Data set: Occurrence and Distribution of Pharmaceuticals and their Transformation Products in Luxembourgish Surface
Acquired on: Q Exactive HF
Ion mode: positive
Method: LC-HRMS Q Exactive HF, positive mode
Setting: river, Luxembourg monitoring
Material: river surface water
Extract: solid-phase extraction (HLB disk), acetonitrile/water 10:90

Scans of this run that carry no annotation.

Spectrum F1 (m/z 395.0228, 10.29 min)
266.9761 100
155.0121 69
208.9927 60
144.9977 58
194.9771 58
280.9919 38
227.0032 31
196.9927 21
168.9977 19
211.0082 18

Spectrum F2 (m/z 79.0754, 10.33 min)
63.9979 100
61.0108 34
62.0187 9
62.9901 4

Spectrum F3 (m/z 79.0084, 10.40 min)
63.9979 100
61.0108 35
62.0187 8
62.9901 4

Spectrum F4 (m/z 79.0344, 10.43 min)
63.9979 100
61.0109 34
62.0187 8
62.9901 4

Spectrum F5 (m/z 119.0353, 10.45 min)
91.0544 100
119.0355 56
104.9636 7
90.9478 5
117.0701 4

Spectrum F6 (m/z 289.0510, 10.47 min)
204.0999 100
200.1284 57
157.0093 18
243.1014 7
229.0863 5
201.0914 4
183.1022 4
215.1069 4
243.1387 3

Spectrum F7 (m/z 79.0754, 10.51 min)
63.9979 100
61.0108 35
62.0186 8
62.9901 4

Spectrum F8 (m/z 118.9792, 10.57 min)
91.0544 100
104.9636 9
90.9479 6
117.0699 3
79.0543 3

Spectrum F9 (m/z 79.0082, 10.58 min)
63.9979 100
61.0108 35
62.0187 8
62.9901 4

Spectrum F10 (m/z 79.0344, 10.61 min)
63.9979 100
61.0109 35
62.0187 8
62.9901 4

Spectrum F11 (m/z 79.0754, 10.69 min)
63.9979 100
61.0108 35
62.0187 8
62.9901 4

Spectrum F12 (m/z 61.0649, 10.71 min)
61.0650 100
61.0109 82
61.0399 55
61.0843 30
61.0286 11

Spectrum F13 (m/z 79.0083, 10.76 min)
63.9979 100
61.0108 34
62.0186 8
62.9901 4

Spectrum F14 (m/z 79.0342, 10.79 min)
63.9979 100
61.0109 35
62.0187 8
62.9901 4

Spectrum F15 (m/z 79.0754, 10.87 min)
63.9979 100
61.0108 36
62.0186 8
62.9901 4

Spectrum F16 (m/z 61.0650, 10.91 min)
61.0651 100
61.0109 79
61.0399 52
61.0844 29
61.0287 10

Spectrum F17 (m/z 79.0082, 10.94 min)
63.9979 100
61.0108 35
62.0187 9
62.9901 4

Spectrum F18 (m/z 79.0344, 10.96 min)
63.9979 100
61.0109 34
62.0187 8
62.9901 4

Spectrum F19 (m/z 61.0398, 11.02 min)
61.0650 100
61.0109 80
61.0399 56
61.0843 31

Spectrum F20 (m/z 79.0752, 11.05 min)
63.9979 100
61.0108 34
62.0187 9
62.9901 3

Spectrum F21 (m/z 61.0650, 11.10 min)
61.0650 100
61.0109 84
61.0399 56
61.0843 29

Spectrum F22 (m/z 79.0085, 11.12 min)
63.9979 100
61.0108 35
62.0186 9
62.9901 4

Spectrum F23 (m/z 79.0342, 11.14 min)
63.9979 100
61.0108 34
62.0187 8
62.9901 4

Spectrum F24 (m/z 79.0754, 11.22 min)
63.9979 100
61.0108 35
62.0186 8
62.9901 4

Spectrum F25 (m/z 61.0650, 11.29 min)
61.0650 100
58.9953 1

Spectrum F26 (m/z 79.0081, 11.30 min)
63.9979 100
61.0108 34
62.0187 8
62.9901 4

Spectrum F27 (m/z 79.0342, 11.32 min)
63.9979 100
61.0108 34
62.0187 9
62.9901 4

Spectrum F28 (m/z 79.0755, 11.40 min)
63.9979 100
61.0108 34
62.0186 8
62.9901 4

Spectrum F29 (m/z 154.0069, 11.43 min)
119.0730 100
118.0653 70
91.0543 4

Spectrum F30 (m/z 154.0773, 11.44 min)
119.0731 100
118.0653 67
91.0543 4

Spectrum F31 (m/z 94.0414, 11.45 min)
94.0415 100
66.0466 19
65.0388 2
55.0181 1

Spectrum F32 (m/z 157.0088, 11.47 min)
120.0764 100
119.0686 69
157.0100 57
92.0577 3
129.0281 3

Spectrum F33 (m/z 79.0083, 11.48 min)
63.9979 100
61.0109 35
62.0187 8
62.9901 4

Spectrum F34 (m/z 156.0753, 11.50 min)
119.0731 100
118.0653 68
91.0543 4

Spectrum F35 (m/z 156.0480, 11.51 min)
119.0731 100
118.0653 70
91.0543 4

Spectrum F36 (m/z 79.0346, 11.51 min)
63.9979 100
61.0108 34
62.0187 9
62.9901 4

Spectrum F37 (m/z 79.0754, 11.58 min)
63.9979 100
61.0108 35
62.0187 8
62.9901 3

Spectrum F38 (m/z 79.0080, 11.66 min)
63.9979 100
61.0108 34
62.0187 9
62.9901 4

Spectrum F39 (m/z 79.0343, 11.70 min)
63.9979 100
61.0108 35
62.0187 8
62.9901 4

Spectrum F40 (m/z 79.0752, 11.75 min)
63.9979 100
61.0108 35
62.0187 8
62.9901 4

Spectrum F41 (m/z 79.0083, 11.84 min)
63.9979 100
61.0108 35
62.0187 9
62.9901 4

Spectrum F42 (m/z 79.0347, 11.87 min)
63.9979 100
61.0108 35
62.0187 9
62.9901 4

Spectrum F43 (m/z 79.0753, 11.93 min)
63.9979 100
61.0108 34
62.0186 8
62.9901 4

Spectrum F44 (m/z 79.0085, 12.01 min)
63.9979 100
61.0108 36
62.0187 9
62.9901 4

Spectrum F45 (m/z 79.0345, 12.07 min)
63.9979 100
61.0109 34
62.0187 8
62.9901 4

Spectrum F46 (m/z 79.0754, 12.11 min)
63.9979 100
61.0109 35
62.0187 8
62.9901 3

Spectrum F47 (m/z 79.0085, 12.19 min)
63.9979 100
61.0109 35
62.0187 8
62.9901 4

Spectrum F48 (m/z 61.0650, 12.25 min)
61.0650 100
61.0109 85
61.0399 48
61.0843 26

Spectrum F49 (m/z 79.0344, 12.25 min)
63.9979 100
61.0108 35
62.0186 9
62.9901 4

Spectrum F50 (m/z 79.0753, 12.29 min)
63.9979 100
61.0108 34
62.0186 8
62.9901 4

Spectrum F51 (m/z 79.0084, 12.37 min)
63.9979 100
61.0108 35
62.0186 9
62.9901 3

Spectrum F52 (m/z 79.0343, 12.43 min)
63.9979 100
61.0108 35
62.0187 9
62.9901 4

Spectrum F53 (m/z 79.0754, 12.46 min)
63.9979 100
61.0109 35
62.0187 8
62.9901 4

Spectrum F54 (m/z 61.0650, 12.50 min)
61.0650 100
61.0109 68
61.0399 44
61.0844 24

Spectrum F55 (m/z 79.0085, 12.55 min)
63.9979 100
61.0108 34
62.0187 8
62.9901 4

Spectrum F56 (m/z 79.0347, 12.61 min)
63.9979 100
61.0108 34
62.0186 8
62.9901 3

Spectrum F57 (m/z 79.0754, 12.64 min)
63.9979 100
61.0108 35
62.0186 8
62.9901 4

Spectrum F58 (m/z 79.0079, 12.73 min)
63.9979 100
61.0109 34
62.0187 8
62.9901 4

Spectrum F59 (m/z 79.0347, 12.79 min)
63.9979 100
61.0108 34
62.0187 9
62.9901 4

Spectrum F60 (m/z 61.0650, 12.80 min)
61.0650 100
61.0109 69
61.0399 44
61.0843 23

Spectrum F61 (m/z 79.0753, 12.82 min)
63.9979 100
61.0108 34
62.0186 8
62.9901 4

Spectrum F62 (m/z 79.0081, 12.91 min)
63.9979 100
61.0108 35
62.0187 8
62.9901 3

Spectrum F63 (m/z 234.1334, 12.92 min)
188.1154 100
174.0995 57
216.1115 51
216.0656 47
188.1070 47
188.0710 47
206.1173 46
216.1013 45
234.1339 41
206.0815 41

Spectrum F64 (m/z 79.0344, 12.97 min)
63.9979 100
61.0108 34
62.0187 8
62.9901 4

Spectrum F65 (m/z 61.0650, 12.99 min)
61.0650 100
61.0109 54
61.0399 35
61.0843 19

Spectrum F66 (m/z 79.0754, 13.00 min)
63.9979 100
61.0108 35
62.0186 8
62.9901 3

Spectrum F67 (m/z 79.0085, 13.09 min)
63.9979 100
61.0108 35
62.0187 9
62.9901 4

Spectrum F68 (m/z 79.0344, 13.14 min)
63.9979 100
61.0109 34
62.0187 9
62.9901 4

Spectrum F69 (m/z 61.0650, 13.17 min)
61.0650 100
61.0109 65
61.0399 39
61.0843 22

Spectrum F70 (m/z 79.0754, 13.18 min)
63.9978 100
61.0108 35
62.0186 8
62.9901 4

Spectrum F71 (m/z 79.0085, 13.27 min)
63.9979 100
61.0108 34
62.0186 8
62.9901 4

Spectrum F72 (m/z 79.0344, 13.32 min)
63.9979 100
61.0108 34
62.0187 8
62.9901 4

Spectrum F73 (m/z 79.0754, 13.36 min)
63.9979 100
61.0108 35
62.0186 8
62.9901 4

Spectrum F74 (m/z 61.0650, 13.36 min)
61.0650 100
61.0109 60
61.0399 37
61.0843 20

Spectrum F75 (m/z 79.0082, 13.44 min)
63.9979 100
61.0108 34
62.0187 8
62.9901 4

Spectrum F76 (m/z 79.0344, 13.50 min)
63.9979 100
61.0108 34
62.0186 8
62.9901 3

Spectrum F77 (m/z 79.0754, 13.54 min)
63.9978 100
61.0108 35
62.0186 9
62.9901 3

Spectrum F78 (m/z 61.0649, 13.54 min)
61.0650 100
61.0109 57
61.0399 34
61.0843 19

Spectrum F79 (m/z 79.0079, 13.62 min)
63.9979 100
61.0108 34
62.0186 8
62.9901 4

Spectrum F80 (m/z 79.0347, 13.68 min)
63.9979 100
61.0108 35
62.0187 8
62.9901 3

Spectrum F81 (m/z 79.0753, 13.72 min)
63.9979 100
61.0108 35
62.0186 9
62.9901 4

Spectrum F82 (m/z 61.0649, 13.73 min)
61.0650 100
61.0109 46
61.0399 34
61.0843 16

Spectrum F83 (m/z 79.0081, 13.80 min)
63.9979 100
61.0108 35
62.0187 8
62.9901 4

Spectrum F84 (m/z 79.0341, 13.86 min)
63.9978 100
61.0108 35
62.0186 8
62.9901 4

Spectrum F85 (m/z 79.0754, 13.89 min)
63.9979 100
61.0108 35
62.0187 9
62.9901 4

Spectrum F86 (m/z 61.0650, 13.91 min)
61.0650 100
61.0109 44
61.0399 32
61.0843 15

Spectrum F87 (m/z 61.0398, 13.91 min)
61.0650 100
61.0109 42
61.0399 33
61.0843 15

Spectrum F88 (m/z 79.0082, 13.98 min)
63.9979 100
61.0108 35
62.0187 9
62.9901 4

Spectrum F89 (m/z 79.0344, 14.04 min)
63.9978 100
61.0108 35
62.0186 9
62.9901 4

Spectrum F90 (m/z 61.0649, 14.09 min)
61.0650 100
61.0109 41
61.0399 31
61.0843 14

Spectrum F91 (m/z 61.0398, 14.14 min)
61.0650 100
61.0109 40
61.0399 29
61.0844 14

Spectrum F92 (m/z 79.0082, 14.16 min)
63.9979 100
61.0108 34
62.0187 8
62.9901 4

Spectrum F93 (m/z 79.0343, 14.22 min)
63.9979 100
61.0108 35
62.0186 9
62.9901 4

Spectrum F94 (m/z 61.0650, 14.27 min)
61.0650 100
61.0109 39
61.0399 30
61.0843 13

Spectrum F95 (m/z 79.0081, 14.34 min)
63.9979 100
61.0108 35
62.0187 9
62.9901 4

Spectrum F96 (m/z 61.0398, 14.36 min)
61.0650 100
61.0109 36
61.0399 28
61.0844 14

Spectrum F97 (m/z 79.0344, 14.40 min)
63.9979 100
61.0108 35
62.0187 8
62.9901 4

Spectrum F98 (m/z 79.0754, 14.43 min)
63.9979 100
61.0109 35
62.0187 9
62.9901 3

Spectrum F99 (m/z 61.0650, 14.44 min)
61.0650 100
61.0109 35
61.0399 28
61.0872 1

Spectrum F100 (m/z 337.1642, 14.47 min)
337.1628 100
319.1525 43
273.1485 42
291.1586 37
301.1430 29
231.1383 27
319.1170 24
245.1539 23
259.1326 23
291.1225 19
